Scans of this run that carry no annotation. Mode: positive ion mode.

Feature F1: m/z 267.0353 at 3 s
ions = [(267.035, 21), (265.019, 23), (252.983, 26), (251.004, 7), (250.970, 2), (248.988, 4), (247.013, 5), (240.946, 2), (229.002, 37), (227.022, 9), (225.042, 5), (211.027, 5), (192.983, 3), (114.074, 5), (91.058, 84), (75.027, 3), (73.047, 100), (61.011, 3)]

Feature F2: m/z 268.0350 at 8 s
ions = [(268.036, 27), (266.020, 37), (253.984, 43), (252.005, 12), (249.990, 11), (230.002, 44), (229.001, 16), (228.021, 14), (227.022, 8), (226.042, 7), (212.028, 8), (92.056, 21), (91.058, 96), (74.051, 15), (74.047, 23), (73.047, 100), (71.005, 10), (61.011, 6)]

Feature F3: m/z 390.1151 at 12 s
ions = [(285.046, 49), (283.030, 100), (220.143, 14), (93.108, 6)]

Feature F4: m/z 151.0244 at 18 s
ions = [(151.025, 94), (140.983, 39), (133.065, 35), (128.019, 70), (123.081, 100), (117.966, 74), (116.966, 51), (113.964, 28), (109.102, 27), (109.065, 58), (107.086, 40), (105.070, 43), (98.956, 25), (95.086, 51), (95.049, 46), (81.946, 45), (79.055, 26), (67.055, 53)]

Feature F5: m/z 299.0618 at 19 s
ions = [(299.062, 100), (283.032, 17), (267.000, 6), (190.081, 6)]

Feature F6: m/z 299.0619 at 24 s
ions = [(299.061, 100), (285.030, 8), (283.030, 15), (73.048, 6)]

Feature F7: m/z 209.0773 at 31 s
ions = [(209.078, 6), (204.928, 2), (204.071, 21), (203.954, 2), (186.061, 100), (186.010, 1), (185.941, 2), (181.083, 2), (176.077, 28), (168.051, 9), (162.994, 6), (158.066, 48), (140.055, 7), (108.933, 1), (97.131, 1), (51.936, 1)]

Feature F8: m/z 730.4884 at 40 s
ions = [(522.767, 6), (303.319, 13), (296.984, 6), (185.160, 11), (183.162, 71), (79.939, 6), (74.097, 100)]

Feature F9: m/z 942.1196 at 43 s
ions = [(229.110, 24), (227.112, 24), (147.186, 2), (74.097, 100)]

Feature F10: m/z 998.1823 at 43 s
ions = [(303.332, 1), (229.110, 24), (227.112, 25), (147.186, 2), (74.097, 100)]

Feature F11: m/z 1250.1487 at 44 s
ions = [(823.597, 6), (623.518, 6), (488.380, 6), (408.041, 6), (382.127, 7), (349.987, 6), (303.342, 16), (229.110, 90), (227.111, 100), (147.185, 7), (147.129, 6)]

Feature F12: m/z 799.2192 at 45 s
ions = [(303.341, 2), (229.110, 15), (227.112, 21), (147.186, 2), (74.097, 100), (57.071, 3)]

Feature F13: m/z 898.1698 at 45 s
ions = [(886.282, 3), (873.837, 3), (395.107, 3), (247.237, 3), (229.110, 28), (227.112, 21), (134.157, 3), (105.080, 3), (74.097, 100)]

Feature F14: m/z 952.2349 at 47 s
ions = [(865.914, 5), (808.975, 6), (657.275, 5), (455.911, 5), (303.345, 6), (229.109, 16), (227.112, 31), (217.878, 13), (217.853, 10), (164.823, 5), (74.097, 100)]

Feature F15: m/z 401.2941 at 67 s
ions = [(222.949, 12), (183.162, 12), (161.957, 6), (95.117, 6), (74.097, 100)]

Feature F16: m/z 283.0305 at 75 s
ions = [(268.978, 100), (267.001, 18), (219.860, 8), (125.096, 5), (89.060, 5), (74.097, 6), (73.010, 5)]

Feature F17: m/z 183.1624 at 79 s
ions = [(177.956, 10), (159.969, 7), (155.975, 18), (141.958, 4), (140.982, 9), (139.981, 4), (132.959, 4), (131.974, 12), (117.967, 3), (116.967, 7), (114.948, 3), (113.964, 26), (105.034, 4), (102.949, 8), (90.948, 3), (74.097, 100), (72.938, 8), (57.071, 11)]

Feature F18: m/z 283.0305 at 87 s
ions = [(268.977, 100), (266.998, 15), (259.105, 7), (224.091, 7), (103.880, 6), (89.060, 13)]

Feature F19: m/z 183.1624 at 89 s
ions = [(177.956, 11), (159.969, 10), (155.974, 19), (141.959, 6), (140.983, 4), (139.982, 5), (132.959, 7), (131.975, 10), (123.081, 4), (116.966, 3), (113.964, 25), (102.948, 6), (96.939, 4), (90.948, 4), (74.097, 100), (72.938, 9), (57.071, 7), (56.943, 6)]

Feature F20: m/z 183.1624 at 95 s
ions = [(177.956, 14), (159.969, 10), (155.975, 24), (141.959, 7), (140.983, 6), (132.959, 5), (131.974, 10), (116.967, 4), (113.964, 30), (105.034, 5), (96.938, 6), (95.086, 4), (90.948, 7), (80.946, 4), (74.097, 100), (72.938, 11), (57.071, 11), (56.943, 5)]

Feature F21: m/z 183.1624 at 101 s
ions = [(177.956, 12), (159.969, 8), (159.945, 5), (155.975, 23), (140.983, 7), (137.964, 5), (132.959, 6), (131.974, 16), (117.966, 6), (116.967, 9), (113.964, 40), (105.034, 6), (102.949, 8), (90.948, 4), (74.097, 100), (72.938, 17), (57.071, 9), (56.943, 8)]

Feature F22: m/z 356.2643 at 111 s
ions = [(286.010, 15), (224.094, 8), (98.999, 6), (91.058, 26), (74.097, 100), (73.047, 14), (62.996, 5), (57.071, 5), (55.994, 5)]

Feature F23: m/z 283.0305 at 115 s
ions = [(268.977, 100), (267.000, 18), (201.085, 10), (89.060, 48)]

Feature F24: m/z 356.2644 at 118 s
ions = [(286.010, 14), (285.009, 8), (224.097, 10), (179.041, 5), (91.058, 23), (75.100, 6), (74.097, 100), (73.047, 18)]

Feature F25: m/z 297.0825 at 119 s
ions = [(283.031, 100), (281.052, 25), (269.836, 14), (266.998, 46), (253.818, 13), (225.043, 20), (224.093, 27), (224.066, 16), (219.254, 13), (217.104, 19), (210.142, 15), (178.156, 16), (128.074, 15), (73.047, 27)]

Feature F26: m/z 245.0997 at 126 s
ions = [(245.100, 100), (224.100, 8), (98.061, 7), (86.097, 19), (74.097, 20), (65.023, 5), (56.046, 6)]

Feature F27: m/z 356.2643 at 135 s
ions = [(321.763, 3), (303.346, 4), (303.314, 4), (291.129, 3), (286.011, 7), (285.012, 3), (260.035, 3), (217.972, 14), (91.058, 14), (74.097, 100), (73.047, 9), (57.071, 9)]

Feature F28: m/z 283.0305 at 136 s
ions = [(268.978, 100), (266.998, 17), (224.197, 8), (219.122, 34), (188.014, 9), (168.106, 9), (133.086, 21), (89.060, 89)]

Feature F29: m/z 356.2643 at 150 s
ions = [(286.010, 11), (153.925, 5), (132.989, 6), (91.058, 24), (74.097, 100), (73.048, 13)]

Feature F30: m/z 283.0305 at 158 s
ions = [(268.978, 100), (267.000, 9), (224.113, 15), (201.159, 9), (133.086, 8), (89.060, 25), (50.068, 8)]

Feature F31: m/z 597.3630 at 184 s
ions = [(444.315, 18), (371.228, 10), (218.011, 27), (157.825, 5), (136.899, 5), (120.007, 5), (111.133, 5), (94.883, 5), (89.922, 5), (74.097, 100), (57.071, 5)]

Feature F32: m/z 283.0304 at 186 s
ions = [(268.978, 100), (248.944, 11), (224.103, 11), (166.093, 10), (89.915, 9), (89.060, 19)]

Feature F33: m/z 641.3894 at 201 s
ions = [(488.343, 13), (473.838, 2), (437.372, 2), (423.872, 3), (415.255, 12), (303.330, 6), (287.910, 2), (280.037, 2), (133.086, 4), (132.055, 2), (89.060, 4), (74.097, 100), (57.071, 7)]

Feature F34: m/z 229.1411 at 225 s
ions = [(229.141, 100), (221.211, 11), (147.929, 5), (133.066, 4), (86.017, 4)]

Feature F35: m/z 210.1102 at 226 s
ions = [(210.110, 100), (206.900, 5), (192.102, 11), (144.962, 11), (85.869, 6), (66.884, 5), (51.054, 5)]

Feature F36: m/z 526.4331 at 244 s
ions = [(453.398, 2), (453.344, 100), (435.333, 34), (336.228, 8), (326.279, 5), (303.328, 2), (228.160, 3), (226.191, 11), (210.149, 30), (209.165, 30), (182.154, 9), (140.071, 2), (139.087, 3), (128.071, 3), (127.087, 2), (112.112, 1), (100.113, 33), (83.086, 3)]

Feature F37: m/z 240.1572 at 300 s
ions = [(240.157, 100), (217.749, 19), (157.176, 5)]

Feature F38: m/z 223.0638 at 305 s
ions = [(223.064, 41), (216.979, 100), (209.012, 22), (176.981, 17), (123.081, 45), (73.048, 14)]

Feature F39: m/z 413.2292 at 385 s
ions = [(413.228, 63), (353.198, 11), (300.373, 5), (255.076, 5), (236.137, 100), (193.131, 14), (87.102, 5), (74.097, 5), (71.989, 4), (61.015, 4)]

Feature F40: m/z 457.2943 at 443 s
ions = [(303.360, 5), (303.318, 15), (233.288, 6), (216.776, 12), (216.750, 31), (119.955, 6), (78.083, 5), (74.097, 100)]

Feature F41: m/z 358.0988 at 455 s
ions = [(358.096, 14), (303.330, 4), (278.172, 100), (278.138, 5), (218.059, 14), (194.115, 12), (119.086, 4), (74.097, 11)]

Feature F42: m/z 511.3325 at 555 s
ions = [(511.332, 100), (316.720, 1), (293.165, 5), (292.157, 20), (264.162, 8), (249.140, 6), (219.174, 21), (219.112, 4), (203.144, 5), (176.905, 1), (84.083, 1), (74.097, 2)]

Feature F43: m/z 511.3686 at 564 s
ions = [(511.364, 17), (431.306, 31), (364.233, 4), (224.116, 6), (219.175, 100), (213.139, 69), (203.142, 5), (87.004, 4), (74.097, 6)]

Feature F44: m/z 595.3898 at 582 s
ions = [(595.389, 100), (511.333, 7), (388.405, 3), (377.223, 4), (376.214, 4), (292.157, 6), (291.148, 15), (224.757, 3), (219.174, 28), (144.136, 3)]

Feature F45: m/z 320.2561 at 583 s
ions = [(320.257, 100), (253.065, 3), (219.987, 3), (184.889, 5), (171.810, 4), (87.862, 3), (74.097, 9), (61.998, 3)]

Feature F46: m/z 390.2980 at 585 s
ions = [(390.300, 100), (303.321, 4), (219.128, 13), (88.070, 4), (74.097, 21), (53.073, 4), (51.059, 4)]

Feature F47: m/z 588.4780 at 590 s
ions = [(459.325, 100), (453.350, 2), (403.263, 4), (347.200, 3), (295.206, 3), (269.189, 2), (224.149, 2), (177.127, 18), (130.159, 21), (127.041, 2), (94.995, 2), (74.097, 4), (57.071, 8), (51.038, 2), (51.035, 4)]

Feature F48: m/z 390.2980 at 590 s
ions = [(390.299, 100), (372.286, 4), (303.325, 4), (277.178, 3), (144.057, 3), (74.097, 15), (52.044, 3)]

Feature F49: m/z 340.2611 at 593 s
ions = [(270.192, 6), (219.067, 20), (160.099, 4), (112.124, 4), (98.985, 39), (86.886, 5), (74.097, 100), (57.071, 11)]

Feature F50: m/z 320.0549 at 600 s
ions = [(320.055, 100), (305.030, 5), (303.315, 3), (224.113, 4), (221.128, 4), (208.225, 3), (206.104, 7), (149.030, 3), (148.118, 3), (92.118, 3), (69.070, 5)]

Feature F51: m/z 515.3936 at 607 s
ions = [(515.392, 67), (455.363, 7), (450.012, 5), (369.444, 6), (303.327, 7), (269.079, 16), (236.137, 100), (195.969, 5), (193.132, 8), (77.090, 6), (74.097, 16)]

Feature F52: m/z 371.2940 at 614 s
ions = [(299.062, 2), (285.011, 6), (259.096, 7), (222.166, 1), (199.914, 1), (187.112, 2), (165.055, 27), (142.064, 1), (114.074, 2), (91.058, 9), (74.097, 100), (73.047, 5), (68.983, 1), (57.071, 14)]

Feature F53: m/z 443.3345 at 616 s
ions = [(443.338, 100), (364.275, 6), (331.130, 8), (303.329, 6), (217.105, 28), (142.052, 6), (138.097, 6), (78.997, 5), (74.097, 22), (58.930, 6), (57.071, 9)]

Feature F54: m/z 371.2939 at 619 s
ions = [(353.266, 7), (303.324, 10), (285.009, 15), (272.062, 5), (260.897, 5), (230.277, 5), (211.106, 6), (114.074, 5), (105.034, 6), (91.058, 21), (89.060, 5), (83.074, 4), (74.097, 100), (73.047, 12), (57.071, 11)]

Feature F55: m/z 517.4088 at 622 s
ions = [(517.412, 51), (457.376, 11), (236.137, 100), (193.131, 16)]

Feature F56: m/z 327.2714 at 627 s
ions = [(327.271, 15), (302.830, 3), (293.683, 3), (224.168, 4), (118.032, 17), (109.101, 4), (97.101, 3), (95.086, 3), (95.016, 100), (89.060, 5), (83.086, 4), (81.071, 4), (77.006, 44), (69.070, 6), (67.055, 3)]

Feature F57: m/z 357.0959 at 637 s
ions = [(357.096, 13), (315.049, 100), (314.041, 62), (303.319, 7), (299.017, 28), (297.092, 5), (278.176, 12), (263.154, 7), (236.155, 2), (236.131, 85), (235.123, 8), (221.107, 14), (217.093, 28), (207.899, 4), (185.133, 4), (170.928, 4)]

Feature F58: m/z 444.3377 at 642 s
ions = [(444.338, 100), (303.340, 5), (303.307, 3), (223.000, 3), (216.958, 13), (216.933, 4), (131.850, 2), (78.958, 3), (74.097, 20), (66.009, 3)]

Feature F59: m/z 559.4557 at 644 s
ions = [(559.456, 81), (499.422, 15), (477.342, 4), (278.184, 100), (235.178, 22), (202.223, 2), (189.809, 2), (145.881, 3), (133.952, 3), (96.895, 2), (74.097, 5)]

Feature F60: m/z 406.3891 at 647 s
ions = [(303.320, 6), (98.078, 3), (74.097, 100), (57.070, 12)]

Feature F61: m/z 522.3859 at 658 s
ions = [(380.224, 5), (303.342, 7), (115.870, 5), (74.097, 100), (58.974, 5), (57.071, 12), (50.958, 5)]

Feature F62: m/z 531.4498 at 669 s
ions = [(320.099, 5), (303.329, 11), (250.178, 100), (74.097, 29), (64.042, 4)]

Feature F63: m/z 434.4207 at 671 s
ions = [(327.075, 4), (303.323, 8), (216.777, 15), (216.751, 10), (114.037, 3), (101.045, 3), (74.097, 100), (70.896, 3), (62.931, 3), (57.071, 10)]

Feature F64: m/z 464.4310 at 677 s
ions = [(303.322, 7), (259.280, 4), (217.139, 25), (199.180, 5), (183.158, 7), (182.155, 15), (74.097, 100), (57.071, 6)]

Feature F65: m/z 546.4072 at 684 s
ions = [(514.599, 1), (473.317, 2), (417.254, 9), (361.193, 19), (305.130, 8), (303.326, 2), (302.359, 1), (249.067, 5), (216.860, 10), (74.097, 100), (60.915, 1), (60.070, 1), (57.071, 11)]

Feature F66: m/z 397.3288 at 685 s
ions = [(397.329, 100), (303.328, 9), (217.300, 26), (161.677, 4), (106.829, 4), (74.097, 12)]

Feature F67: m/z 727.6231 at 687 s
ions = [(631.164, 2), (629.414, 1), (477.441, 5), (460.413, 3), (446.395, 1), (373.262, 13), (356.235, 4), (337.968, 1), (227.212, 4), (213.196, 44), (213.173, 3), (210.185, 14), (199.181, 7), (196.170, 100), (182.154, 16), (95.086, 2), (74.097, 16), (57.071, 2)]

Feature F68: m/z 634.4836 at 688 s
ions = [(449.268, 11), (393.204, 5), (303.334, 8), (243.101, 12), (217.158, 15), (217.130, 14), (191.048, 3), (159.131, 4), (74.097, 100), (63.944, 4), (57.071, 14)]

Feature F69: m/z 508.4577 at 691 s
ions = [(235.200, 5), (227.183, 27), (226.180, 36), (192.081, 4), (181.178, 6), (180.174, 6), (167.876, 4), (104.088, 4), (98.060, 4), (74.097, 100), (57.071, 14), (53.950, 4), (52.022, 4)]

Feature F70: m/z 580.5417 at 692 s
ions = [(510.264, 3), (510.168, 3), (298.859, 4), (243.207, 10), (226.180, 42), (218.772, 13), (184.941, 3), (180.174, 4), (118.989, 3), (111.899, 3), (74.097, 100), (57.071, 12)]

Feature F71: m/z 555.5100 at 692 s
ions = [(224.202, 4), (186.149, 41), (166.204, 3), (154.122, 18), (141.159, 4), (133.845, 3), (74.097, 100), (57.071, 8)]

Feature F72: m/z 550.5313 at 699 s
ions = [(303.318, 7), (213.196, 18), (196.170, 100), (74.097, 39)]

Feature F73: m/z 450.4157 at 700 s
ions = [(406.205, 5), (303.326, 5), (217.860, 20), (74.097, 100), (57.071, 11)]

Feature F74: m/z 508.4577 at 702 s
ions = [(303.331, 11), (298.761, 5), (216.935, 33), (74.097, 100)]

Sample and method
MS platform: Q Exactive HF
Run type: blank
Method: LC-MS/MS positive mode, Q Exactive HF
Title: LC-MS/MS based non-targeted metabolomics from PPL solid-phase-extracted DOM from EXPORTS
